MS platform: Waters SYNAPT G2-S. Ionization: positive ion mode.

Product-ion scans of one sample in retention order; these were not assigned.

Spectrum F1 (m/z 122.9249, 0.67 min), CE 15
dominant (above 60% of base peak): [123.0515]

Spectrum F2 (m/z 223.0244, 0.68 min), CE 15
dominant (above 60% of base peak): [153.0546; 164.9301]
major (25-60%): [124.9987; 208.0637]

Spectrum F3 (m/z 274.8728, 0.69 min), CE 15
dominant (above 60% of base peak): [124.9375; 171.0352; 180.9032; 199.9892; 202.8824; 256.9826]
major (25-60%): [114.0554; 143.0816; 150.0193; 154.9911; 163.0939; 164.9298; 167.9554; 173.0523; 196.9552; 201.0471; 201.9058; 202.0897; 207.1143; 214.9536; 218.8589; 256.9724]

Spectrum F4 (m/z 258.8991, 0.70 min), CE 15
dominant (above 60% of base peak): [104.1078; 124.9999]
major (25-60%): [184.0736]
minor (5-25%): [105.1117; 166.0634; 184.0677; 185.0806]
trace (below 5%): [124.9356; 126.0068; 160.8836; 198.9686; 198.9756]

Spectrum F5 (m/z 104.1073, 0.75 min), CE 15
dominant (above 60% of base peak): [104.1083]
minor (5-25%): [104.1344]

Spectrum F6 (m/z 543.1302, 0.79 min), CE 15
dominant (above 60% of base peak): [543.1304]
trace (below 5%): [542.1478]

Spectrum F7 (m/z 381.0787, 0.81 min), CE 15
dominant (above 60% of base peak): [151.0871; 192.0358; 218.0077; 218.9373; 246.9331; 264.0173; 265.0352; 270.0450; 272.9367; 321.0615; 381.0732]
major (25-60%): [111.0644; 135.1143; 159.0057; 160.8797; 164.9872; 185.0341; 203.9877; 218.9461; 222.9355; 234.0896; 239.0594; 247.9350; 274.0535; 308.0065; 311.2704; 331.0315; 349.0855]

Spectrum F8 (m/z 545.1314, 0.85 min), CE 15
dominant (above 60% of base peak): [545.1312]
minor (5-25%): [136.0580; 136.0640; 146.0281; 151.8551; 152.0799; 165.0619; 178.9381; 239.0948; 283.1512; 286.1585; 329.0228; 335.1057; 368.1877; 393.0123; 408.0128; 414.0064; 414.0642; 426.1716; 429.0909; 429.9891; 439.2718; 461.9407]
trace (below 5%): [171.0753; 178.0542; 273.1750; 402.2476; 427.1747]

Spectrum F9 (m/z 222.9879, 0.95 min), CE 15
dominant (above 60% of base peak): [198.9213]
major (25-60%): [104.1103; 126.8552; 164.0475]
minor (5-25%): [209.2522]

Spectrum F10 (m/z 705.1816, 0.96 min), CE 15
dominant (above 60% of base peak): [705.1826]
minor (5-25%): [122.9237]
trace (below 5%): [112.8964; 114.8927; 149.9903; 165.9662; 196.8736; 201.9339; 202.8863; 203.9252; 207.0153; 218.8561; 218.8616; 222.9904; 227.9650; 248.8731; 249.9339; 264.8430; 283.1382; 286.8468; 320.9404; 346.9788; 400.7581; 403.9390; 439.8897; 445.4977; 609.0377; 688.7004]

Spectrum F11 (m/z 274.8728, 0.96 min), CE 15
dominant (above 60% of base peak): [201.0444]
minor (5-25%): [114.1037; 122.0691; 122.9220; 122.9283; 133.0192; 142.0963; 142.9514; 164.9305; 173.0307; 173.0496; 179.2099; 187.1119; 189.0491; 191.0528; 201.0960; 203.9263; 204.0354; 207.1131; 218.8621; 219.0562; 269.1075]

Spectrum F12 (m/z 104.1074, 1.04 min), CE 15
dominant (above 60% of base peak): [104.1069]
minor (5-25%): [104.3642]
